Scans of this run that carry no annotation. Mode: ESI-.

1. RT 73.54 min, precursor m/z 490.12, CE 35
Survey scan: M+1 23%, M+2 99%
Mz: [372.2911,443.7917,444.4470,446.4447,452.1118,454.2088,471.9899]
intensity: [1,1,1,1,3,100,5]

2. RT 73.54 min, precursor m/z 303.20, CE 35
Mz: [259.3278,267.1880,285.2056,287.2809]
intensity: [1,1,100,4]

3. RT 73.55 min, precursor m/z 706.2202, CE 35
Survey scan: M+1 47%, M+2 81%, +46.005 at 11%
Mz: [200.9605,419.1797,439.4205,452.3315,454.1834,455.2874,608.4433,668.1990,670.2615,688.1103]
intensity: [2,1,3,1,100,27,2,3,23,3]

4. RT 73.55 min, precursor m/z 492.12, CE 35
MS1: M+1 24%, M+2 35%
Mz: [445.4953,448.4608,449.4903,454.1815,455.2470,456.2623,457.1619,473.4405]
intensity: [4,1,1,44,19,100,4,2]

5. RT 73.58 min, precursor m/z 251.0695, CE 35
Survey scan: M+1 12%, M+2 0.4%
Mz: [148.8227,174.0929,193.1275,195.1249,206.2129,207.2048,208.1864,214.9898,222.1174,223.1512]
intensity: [10,11,8,11,10,92,39,11,32,100]

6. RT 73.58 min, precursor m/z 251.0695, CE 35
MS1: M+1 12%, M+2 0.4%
Mz: [149.0389,179.0134,180.9678,207.0460,207.9792,209.0364,210.0218,222.1692,223.1316,224.0983]
intensity: [9,8,14,59,82,27,4,63,100,23]

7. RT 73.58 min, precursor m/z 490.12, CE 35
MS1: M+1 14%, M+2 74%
Mz: [425.3550,443.4148,452.0721,454.2184,455.2325,471.4433]
intensity: [1,2,5,100,3,2]

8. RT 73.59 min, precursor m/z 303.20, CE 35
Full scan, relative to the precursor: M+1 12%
Mz: [285.2898,287.1544]
intensity: [100,3]

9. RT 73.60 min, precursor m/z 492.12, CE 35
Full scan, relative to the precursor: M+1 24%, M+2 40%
Mz: [163.1073,200.8707,417.2947,445.3319,446.3246,454.2161,455.3073,456.2460,457.3017,473.9071]
intensity: [1,4,2,6,6,54,30,100,2,3]

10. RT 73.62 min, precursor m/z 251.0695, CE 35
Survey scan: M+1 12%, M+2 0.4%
Mz: [149.1757,194.1921,206.2212,207.1740,207.9636,208.9209,214.8485,222.1313,223.0707,224.2410]
intensity: [11,16,13,52,60,19,26,72,100,16]

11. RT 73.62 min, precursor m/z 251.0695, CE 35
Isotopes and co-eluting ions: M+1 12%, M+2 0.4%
Mz: [148.9293,174.1351,180.1801,206.1107,207.1360,208.1569,209.1249,222.0987,223.1851,224.1746]
intensity: [10,6,13,8,72,73,15,47,100,15]

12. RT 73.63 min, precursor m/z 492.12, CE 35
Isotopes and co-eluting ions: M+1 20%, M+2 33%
Mz: [445.4610,446.4766,448.0529,454.2104,455.1784,456.3082,457.4054,473.4278]
intensity: [4,2,3,50,29,100,1,1]

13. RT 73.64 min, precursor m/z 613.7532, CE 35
Mz: [263.9865,357.1634,453.3481,468.3943,493.9827,504.8812,567.0903,577.7489,578.6214,596.4144]
intensity: [26,42,26,62,22,32,100,50,29,50]

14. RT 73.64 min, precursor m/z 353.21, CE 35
Mz: [259.2850,295.9983,309.1512,310.0803,315.0814,315.9801,317.2750,335.2934,336.2096,337.2852]
intensity: [14,4,15,4,4,4,3,100,4,14]

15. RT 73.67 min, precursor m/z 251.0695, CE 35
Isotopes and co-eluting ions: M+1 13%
Mz: [149.0747,169.0444,207.1025,208.1180,209.0626,221.9530,223.1012,224.1613,225.9547,233.0689]
intensity: [7,7,72,47,22,51,100,13,6,14]

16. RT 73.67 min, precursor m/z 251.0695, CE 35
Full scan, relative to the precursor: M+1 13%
Mz: [179.0536,193.0827,195.0967,206.0292,207.1384,208.0860,209.0838,222.0885,223.0882,224.1484]
intensity: [12,10,11,8,88,77,24,63,100,25]

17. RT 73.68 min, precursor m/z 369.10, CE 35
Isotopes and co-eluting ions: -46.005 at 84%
Mz: [205.1487,275.1755,307.2349,323.1547,324.2755,325.2894,333.3254,341.1465,351.2731,352.0689]
intensity: [2,2,2,100,2,4,2,3,18,2]

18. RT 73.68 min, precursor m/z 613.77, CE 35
Mz: [288.4507,519.7741,564.9446,566.9876]
intensity: [36,67,100,49]

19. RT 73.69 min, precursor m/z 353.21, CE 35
Mz: [258.7089,269.1317,271.1237,307.1850,308.3556,309.0110,316.0314,334.7177,335.3745,337.3079]
intensity: [4,3,4,4,3,6,3,9,100,18]

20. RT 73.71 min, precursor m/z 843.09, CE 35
Mz: [448.1171,685.4421,747.2966,757.7272,758.7512,770.7110,796.6183,799.3499,825.1020]
intensity: [78,100,84,38,34,13,85,57,50]

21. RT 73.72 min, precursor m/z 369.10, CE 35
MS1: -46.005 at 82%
Mz: [274.8667,297.1897,309.0726,323.1565,324.9492,326.0986,333.1885,335.2568,351.2837,352.1059]
intensity: [2,2,2,100,8,2,3,2,16,3]

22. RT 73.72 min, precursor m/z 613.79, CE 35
Mz: [427.2378,450.1752,465.6878,524.0139,547.2285,567.2213,568.9966,575.3737,595.9072,598.8075]
intensity: [23,27,39,35,22,100,22,46,38,20]

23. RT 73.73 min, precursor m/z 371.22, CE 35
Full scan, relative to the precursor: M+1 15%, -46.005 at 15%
Mz: [171.0113,275.0150,277.3362,313.3226,325.2444,326.1313,327.2151,335.3264,343.2987,353.3509]
intensity: [4,2,5,3,8,2,5,7,3,100]

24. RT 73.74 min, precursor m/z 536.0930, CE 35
Mz: [221.0782,391.8888,423.1489,446.1308,462.3665,491.5684,497.8959,498.5402,500.1113,517.4374]
intensity: [6,7,6,25,10,7,15,6,100,16]

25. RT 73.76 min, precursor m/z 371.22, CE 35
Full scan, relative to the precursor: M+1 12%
Mz: [277.2676,285.3539,307.3513,311.3289,325.2747,327.2049,332.7901,335.2169,336.1144,353.3592]
intensity: [4,2,2,2,14,7,2,3,2,100]

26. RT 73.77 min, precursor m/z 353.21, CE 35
Mz: [241.1131,257.2003,259.2771,265.1477,297.2229,309.1589,317.1794,318.0870,335.2596,337.2238]
intensity: [4,5,11,6,5,8,8,3,100,21]

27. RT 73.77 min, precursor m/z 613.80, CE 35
Mz: [325.1240,363.2142,376.9635,508.2211,540.0095,549.0557,567.2743,569.1548,577.2185,595.4515]
intensity: [30,35,18,23,26,27,38,33,18,100]

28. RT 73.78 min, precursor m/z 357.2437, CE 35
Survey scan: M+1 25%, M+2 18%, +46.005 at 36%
Mz: [213.2131,215.1292,243.1043,259.1553,299.3546,313.3222,322.2435,323.3275,339.2954,341.3848]
intensity: [2,3,2,2,2,2,2,8,100,10]

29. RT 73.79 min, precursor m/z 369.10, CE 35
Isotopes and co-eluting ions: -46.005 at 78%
Mz: [168.9196,239.2903,274.0442,275.0208,311.2162,323.1125,325.1413,333.0973,351.2583,352.1500]
intensity: [1,1,1,2,3,100,5,4,14,1]

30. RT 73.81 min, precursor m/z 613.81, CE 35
Mz: [314.0482,416.2489,513.2690,552.3228,568.0242,569.9772,575.1223,577.7819,592.3810,595.6161]
intensity: [9,16,19,8,24,56,31,38,11,100]

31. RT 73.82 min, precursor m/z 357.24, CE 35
Mz: [257.2969,299.3596,311.3585,313.2343,321.0845,322.3793,323.3478,339.2612,339.9811,341.3098]
intensity: [3,2,4,7,2,4,6,100,2,14]

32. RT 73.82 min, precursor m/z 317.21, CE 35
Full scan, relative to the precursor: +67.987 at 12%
Mz: [270.8986,299.2423,299.8862,301.2166]
intensity: [1,100,2,1]

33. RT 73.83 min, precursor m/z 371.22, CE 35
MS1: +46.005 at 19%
Mz: [293.1305,299.3198,303.2710,325.2251,327.1453,328.0546,335.3600,343.3994,353.2991,355.1002]
intensity: [2,2,2,11,4,2,7,2,100,3]

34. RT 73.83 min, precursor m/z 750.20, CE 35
Mz: [327.7299,420.3464,495.5031,661.6332,665.9974,702.5875,703.7895,714.0361,731.5523,732.5846]
intensity: [41,64,60,100,44,83,76,100,65,99]

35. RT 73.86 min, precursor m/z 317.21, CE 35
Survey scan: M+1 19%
Mz: [249.0148,273.1837,299.3220,301.3499]
intensity: [1,1,100,3]

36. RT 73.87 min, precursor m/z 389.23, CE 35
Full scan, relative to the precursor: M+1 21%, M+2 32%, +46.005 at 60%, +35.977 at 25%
Mz: [173.1990,247.2933,275.2828,287.1942,289.3202,303.2296,315.3081,343.1362,353.2510,371.3080]
intensity: [8,10,12,13,17,10,14,16,31,100]

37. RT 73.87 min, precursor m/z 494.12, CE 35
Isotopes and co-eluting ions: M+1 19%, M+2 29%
Mz: [219.9733,371.1793,382.1435,456.1427,457.3222,458.3273,459.1279,475.6731,476.5776,479.4706]
intensity: [4,3,2,100,28,52,2,2,5,2]

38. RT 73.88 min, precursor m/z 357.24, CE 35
Mz: [186.8700,285.3149,287.2712,313.1709,321.1864,323.2653,339.2550,340.6769,341.4024,343.0086]
intensity: [3,3,3,7,6,11,100,5,13,3]

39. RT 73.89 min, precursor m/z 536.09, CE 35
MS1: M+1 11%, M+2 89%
Mz: [202.8737,220.8873,279.8639,398.2322,446.3132,464.3149,482.3164,498.0512,500.1628,518.4037]
intensity: [8,7,10,6,6,5,9,11,100,12]

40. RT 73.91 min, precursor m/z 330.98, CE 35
Mz: [179.9762,234.9466,245.1074,250.9063,271.2774,285.3553,287.0323,303.0776,313.2265,314.3329]
intensity: [2,2,3,2,6,4,12,2,100,3]

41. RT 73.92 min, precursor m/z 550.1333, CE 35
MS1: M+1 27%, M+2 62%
Mz: [201.7787,219.8919,271.0832,341.9203,454.3271,490.0135,514.0445,514.6925,532.3572,535.4166]
intensity: [12,87,8,8,82,6,100,22,11,7]

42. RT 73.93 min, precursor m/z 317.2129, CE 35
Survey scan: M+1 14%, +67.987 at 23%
Mz: [299.2471,301.2952]
intensity: [100,4]

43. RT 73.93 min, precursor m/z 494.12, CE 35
Mz: [420.4520,431.7995,448.1888,455.5021,456.2214,457.2165,458.3243,475.2702,476.1396,479.1143]
intensity: [9,4,5,18,100,47,88,5,13,4]

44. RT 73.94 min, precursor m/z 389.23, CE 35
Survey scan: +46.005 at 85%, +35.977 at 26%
Mz: [203.2263,261.1775,275.3360,289.2143,343.2818,345.0396,353.2509,361.3190,371.2635,372.8539]
intensity: [9,17,18,10,8,9,28,9,100,12]

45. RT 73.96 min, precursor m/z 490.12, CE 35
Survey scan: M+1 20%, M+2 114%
Mz: [401.9062,452.3489,454.2868,455.4087]
intensity: [1,3,100,2]

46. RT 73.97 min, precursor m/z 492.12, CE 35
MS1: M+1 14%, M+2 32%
Mz: [419.9492,454.1856,455.2473,456.2442,457.4114,474.2971]
intensity: [2,39,22,100,2,2]

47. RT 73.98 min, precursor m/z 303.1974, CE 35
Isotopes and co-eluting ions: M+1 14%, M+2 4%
Mz: [285.2216,287.2670]
intensity: [100,2]

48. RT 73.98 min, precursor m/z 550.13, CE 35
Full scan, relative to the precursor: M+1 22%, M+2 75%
Mz: [201.7623,219.8815,394.0051,454.2209,490.3890,503.9655,512.1524,514.1325,531.5703,541.0972]
intensity: [14,60,6,100,6,9,6,50,13,13]

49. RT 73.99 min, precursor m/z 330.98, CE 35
Mz: [235.0164,236.8718,269.0114,286.3271,287.1780,288.8669,302.7485,312.7111,313.3566,316.7824]
intensity: [7,4,9,4,9,4,4,12,100,7]

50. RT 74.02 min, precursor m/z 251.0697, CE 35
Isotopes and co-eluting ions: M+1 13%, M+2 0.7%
Mz: [148.9409,167.0285,207.2160,208.0708,209.2282,215.0675,222.1569,223.0923,223.9586,232.9933]
intensity: [9,17,72,55,23,21,62,100,13,10]

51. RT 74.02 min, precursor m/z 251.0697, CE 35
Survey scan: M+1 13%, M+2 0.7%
Mz: [183.1203,207.0642,208.0511,209.1643,210.1654,215.9228,222.0556,223.0350,224.0560,251.0706]
intensity: [2,13,14,13,1,1,10,13,2,100]

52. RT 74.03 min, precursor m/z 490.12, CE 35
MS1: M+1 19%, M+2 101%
Mz: [452.2635,454.1859]
intensity: [3,100]

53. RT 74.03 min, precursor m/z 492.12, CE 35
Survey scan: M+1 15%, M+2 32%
Mz: [267.2972,445.5120,454.2041,455.2425,456.3052,457.4445,474.0799]
intensity: [1,4,43,22,100,2,3]

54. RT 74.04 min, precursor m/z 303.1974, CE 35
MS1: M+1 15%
Mz: [285.1786,287.1882]
intensity: [100,2]

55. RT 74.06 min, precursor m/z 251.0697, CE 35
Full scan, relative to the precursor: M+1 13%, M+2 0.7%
Mz: [110.9971,151.1854,179.0591,195.2004,205.9730,206.9786,208.1645,222.1219,223.1399,233.0013]
intensity: [7,8,16,19,13,100,33,55,46,8]

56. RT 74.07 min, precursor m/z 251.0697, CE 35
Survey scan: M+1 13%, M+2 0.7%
Mz: [179.1889,182.1309,183.2292,193.1914,206.9026,208.1063,209.1426,222.1185,223.1111,224.1366]
intensity: [13,8,16,16,83,75,37,40,100,30]

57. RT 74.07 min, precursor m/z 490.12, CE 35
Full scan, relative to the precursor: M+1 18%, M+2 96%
Mz: [443.2621,444.3198,452.2742,454.2403]
intensity: [2,2,1,100]

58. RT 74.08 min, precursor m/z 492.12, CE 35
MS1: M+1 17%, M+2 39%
Mz: [441.3572,445.3132,446.2353,454.2489,455.2552,456.2247,457.2057,473.9168]
intensity: [2,5,1,61,24,100,3,1]

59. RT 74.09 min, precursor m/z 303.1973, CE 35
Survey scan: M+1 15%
Mz: [285.2939,287.3092]
intensity: [100,3]

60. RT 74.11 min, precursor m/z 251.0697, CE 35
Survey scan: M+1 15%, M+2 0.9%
Mz: [193.1473,205.1688,206.0530,207.1026,208.0826,209.1756,214.9971,222.1853,223.0942,233.0590]
intensity: [7,7,6,50,53,33,29,40,100,25]

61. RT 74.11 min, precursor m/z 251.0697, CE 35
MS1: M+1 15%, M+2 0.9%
Mz: [169.0519,178.9976,191.0168,193.0825,207.2007,208.0861,209.1211,222.1932,223.1314,224.0807]
intensity: [19,18,11,9,64,58,32,50,100,24]

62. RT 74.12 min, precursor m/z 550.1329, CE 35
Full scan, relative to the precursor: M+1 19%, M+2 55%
Mz: [201.8737,219.9035,315.9086,321.9412,454.2744,460.0602,478.3989,511.6520,514.0884,532.0021]
intensity: [14,62,13,6,100,10,6,7,86,16]

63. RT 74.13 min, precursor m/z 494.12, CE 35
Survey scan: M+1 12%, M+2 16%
Mz: [319.8318,413.8768,449.3007,455.2227,456.2961,457.2137,458.2336,475.7172,476.5071,484.9193]
intensity: [3,2,3,11,100,41,59,2,3,3]

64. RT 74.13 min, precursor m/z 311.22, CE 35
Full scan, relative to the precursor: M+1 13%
Mz: [183.0037,184.0471,199.0220,223.2096,235.2212,247.1301,253.0851,267.1960,275.2129,293.2104]
intensity: [56,14,6,40,11,5,8,9,25,100]

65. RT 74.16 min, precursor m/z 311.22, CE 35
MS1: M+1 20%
Mz: [183.0013,184.0022,197.0077,197.9475,223.1382,235.1844,267.2362,273.1321,275.2406,293.2924]
intensity: [54,4,6,4,33,13,12,3,19,100]

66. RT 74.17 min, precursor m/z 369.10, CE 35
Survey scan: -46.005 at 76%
Mz: [323.1838,324.7001,327.3431,339.3714,351.2954]
intensity: [100,1,1,1,25]

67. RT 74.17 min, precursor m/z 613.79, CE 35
Mz: [255.0539,373.3462,436.3271,554.9442,565.8837,567.4521,569.4269,577.1392,577.8420,596.0510]
intensity: [100,78,70,93,66,90,65,82,64,76]

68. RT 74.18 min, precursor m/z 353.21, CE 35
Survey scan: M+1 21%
Mz: [241.2217,259.2906,294.9255,314.9243,315.8584,317.2613,330.7770,335.2496,336.3874,337.3560]
intensity: [5,16,4,5,4,3,3,100,12,20]

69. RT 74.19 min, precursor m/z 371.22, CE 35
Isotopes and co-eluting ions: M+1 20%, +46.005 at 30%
Mz: [253.3028,327.3842,335.1198,353.3883]
intensity: [17,12,26,100]

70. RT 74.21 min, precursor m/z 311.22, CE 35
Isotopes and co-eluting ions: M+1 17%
Mz: [183.0628,184.0284,197.1812,201.2078,223.2619,249.2285,264.9107,267.1328,275.2249,293.2214]
intensity: [46,11,8,12,33,5,3,5,28,100]

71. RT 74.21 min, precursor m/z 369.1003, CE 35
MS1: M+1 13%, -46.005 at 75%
Mz: [135.1169,305.0871,307.0436,309.3845,323.2041,325.1788,325.9843,333.1163,341.3348,351.2250]
intensity: [2,3,2,3,100,9,2,2,2,12]

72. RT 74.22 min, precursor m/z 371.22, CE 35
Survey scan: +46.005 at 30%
Mz: [277.1461,297.1628,311.9573,313.3543,325.1298,327.0870,334.9346,339.3780,353.2873,355.2809]
intensity: [2,2,3,2,11,4,6,2,100,3]

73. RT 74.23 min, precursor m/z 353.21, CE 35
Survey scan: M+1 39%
Mz: [259.2267,269.2305,280.9453,283.0272,309.3858,311.2066,316.0901,318.0217,335.2796,337.2138]
intensity: [18,3,4,5,11,4,5,5,100,34]

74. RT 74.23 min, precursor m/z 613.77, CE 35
Mz: [375.2034,435.2042,485.1181,517.3068,548.5833,567.3717,577.4620,588.6776,596.1940,607.3602]
intensity: [25,18,16,32,19,100,61,16,65,20]

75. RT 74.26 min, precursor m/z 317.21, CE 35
Mz: [299.3201,301.2164]
intensity: [100,4]

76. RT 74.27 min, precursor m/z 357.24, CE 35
Mz: [243.2259,257.0613,263.2812,280.2349,313.2376,321.1210,322.0084,323.3489,339.2529,341.3097]
intensity: [3,4,3,3,9,3,3,14,100,17]

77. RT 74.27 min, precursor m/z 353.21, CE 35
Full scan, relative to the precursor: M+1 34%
Mz: [241.2139,259.3260,275.7071,308.2620,309.2508,317.0250,325.1986,335.3000,336.7559,337.3829]
intensity: [4,13,4,3,5,9,3,100,6,26]

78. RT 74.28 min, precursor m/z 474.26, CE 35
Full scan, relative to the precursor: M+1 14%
Mz: [214.2054,277.2732,417.0986,428.3209,430.2046,431.2112,436.0633,438.2106,450.3370,456.1222]
intensity: [3,100,2,5,3,2,3,5,2,9]

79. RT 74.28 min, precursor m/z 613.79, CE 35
Mz: [271.3356,327.3575,466.4974,501.2878,524.4601,549.6860,570.2521,577.2069,578.3702,581.0582]
intensity: [28,37,81,43,33,28,51,77,45,100]

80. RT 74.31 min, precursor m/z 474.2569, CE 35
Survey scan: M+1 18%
Mz: [204.7957,214.1014,276.0181,277.3326,415.8357,430.1345,436.2625,438.3822,455.8400]
intensity: [2,3,1,100,1,3,3,3,7]

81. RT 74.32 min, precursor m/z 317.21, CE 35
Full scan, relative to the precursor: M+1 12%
Mz: [270.9392,299.2644,300.0075,301.3358]
intensity: [2,100,1,2]

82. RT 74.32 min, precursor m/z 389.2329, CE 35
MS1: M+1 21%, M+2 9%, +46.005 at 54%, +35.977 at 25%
Mz: [233.1846,247.1651,261.1650,289.3411,303.2699,342.7726,347.1937,353.3334,371.2849,372.3695]
intensity: [26,45,16,30,38,24,17,24,100,54]

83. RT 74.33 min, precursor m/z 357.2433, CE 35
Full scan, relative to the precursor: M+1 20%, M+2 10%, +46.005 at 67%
Mz: [263.2150,273.0622,285.3541,299.2782,311.0734,321.1990,323.3348,339.2524,340.1846,341.3536]
intensity: [2,2,5,5,3,6,7,100,5,13]

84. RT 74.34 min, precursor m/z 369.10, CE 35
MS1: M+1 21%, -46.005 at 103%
Mz: [271.0403,275.1114,301.0021,310.2286,311.1986,323.1919,326.3056,330.8430,333.1881,351.2668]
intensity: [1,1,1,1,1,100,2,2,1,22]

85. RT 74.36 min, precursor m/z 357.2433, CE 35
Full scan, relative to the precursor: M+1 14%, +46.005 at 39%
Mz: [215.0678,261.1853,285.1674,299.2568,311.3007,313.2404,322.1823,323.3461,339.2640,341.2408]
intensity: [2,2,2,5,5,7,3,6,100,19]

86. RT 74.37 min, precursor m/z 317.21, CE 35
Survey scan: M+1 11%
Mz: [299.3365,301.3511]
intensity: [100,4]

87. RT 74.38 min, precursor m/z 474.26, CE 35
Mz: [221.8031,385.0794,402.0023,429.8405,431.0467,436.2508,438.0433,439.1303,456.0305,459.2937]
intensity: [30,74,25,84,69,60,79,47,100,28]

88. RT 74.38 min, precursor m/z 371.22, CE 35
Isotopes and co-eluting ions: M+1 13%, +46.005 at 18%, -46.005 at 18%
Mz: [181.1994,238.1878,253.2723,301.1525,311.1590,325.1916,335.1980,339.2652,353.2608,355.0922]
intensity: [2,3,2,3,2,12,4,2,100,3]

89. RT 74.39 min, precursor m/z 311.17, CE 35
Mz: [169.9953,171.1536,183.0584,183.9256,197.0467,201.1017,223.1667,267.1309,275.2032,293.2786]
intensity: [8,7,91,13,14,35,11,13,29,100]

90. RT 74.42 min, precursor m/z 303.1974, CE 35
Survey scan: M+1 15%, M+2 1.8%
Mz: [285.2149,287.2166]
intensity: [100,3]

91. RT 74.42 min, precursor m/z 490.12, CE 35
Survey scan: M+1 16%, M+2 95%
Mz: [452.2715,454.1433,455.2075,471.8515,473.3354]
intensity: [5,100,4,3,1]

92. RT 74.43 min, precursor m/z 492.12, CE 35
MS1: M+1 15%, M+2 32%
Mz: [446.2432,449.4163,453.2706,454.2093,455.2607,456.3272,457.3315,473.4826,474.2733]
intensity: [2,1,1,44,25,100,3,3,3]

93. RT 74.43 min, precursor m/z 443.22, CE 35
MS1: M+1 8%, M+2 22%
Mz: [335.6876,353.3154,389.1825,396.9889,399.2486,406.2462,407.0563,408.2168,425.2922,427.3304]
intensity: [24,43,29,40,25,43,100,51,38,25]

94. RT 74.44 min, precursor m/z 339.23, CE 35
Mz: [168.9623,183.0776,184.1379,239.1997,281.3463,295.1154,302.9852,321.2437,322.0282,323.3193]
intensity: [3,45,9,4,5,9,7,100,12,20]

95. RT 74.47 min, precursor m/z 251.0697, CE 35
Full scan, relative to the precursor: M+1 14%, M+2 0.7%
Mz: [194.1592,195.1382,207.1120,208.1413,209.1467,214.9856,222.1091,223.2078,224.1337,233.1335]
intensity: [14,28,72,45,17,30,37,100,17,43]

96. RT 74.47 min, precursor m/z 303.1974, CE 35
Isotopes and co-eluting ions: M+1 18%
Mz: [285.2099,287.3069]
intensity: [100,3]

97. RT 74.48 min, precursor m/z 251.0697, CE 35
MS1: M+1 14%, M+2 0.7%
Mz: [195.1072,207.0811,208.0683,209.1291,214.9216,216.8009,222.1394,223.1168,224.2280,233.2024]
intensity: [18,77,85,49,12,17,23,100,27,12]

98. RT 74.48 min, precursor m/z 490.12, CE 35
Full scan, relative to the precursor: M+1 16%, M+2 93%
Mz: [418.2415,443.1912,444.2090,445.6958,452.0908,453.3258,454.2243,455.4078,469.4074,472.0398]
intensity: [2,1,3,1,2,5,100,3,2,2]

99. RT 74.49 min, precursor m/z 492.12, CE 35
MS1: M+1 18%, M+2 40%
Mz: [355.4125,445.2203,446.9475,454.2353,455.3391,456.3041,457.3726,461.1754,473.4150,475.3480]
intensity: [1,2,1,42,19,100,1,2,3,2]

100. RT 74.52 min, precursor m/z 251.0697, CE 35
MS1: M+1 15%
Mz: [149.0789,183.0550,195.1264,207.0351,208.0688,209.1595,214.8334,222.1542,223.1577,224.2691]
intensity: [10,11,11,100,48,31,24,57,60,11]

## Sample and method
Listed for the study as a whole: food metagenome, blank sample
MS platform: LTQ-FT (Thermo Fisher Scientific)
Sample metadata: food: Liquid milk; organism: food metagenome
Title: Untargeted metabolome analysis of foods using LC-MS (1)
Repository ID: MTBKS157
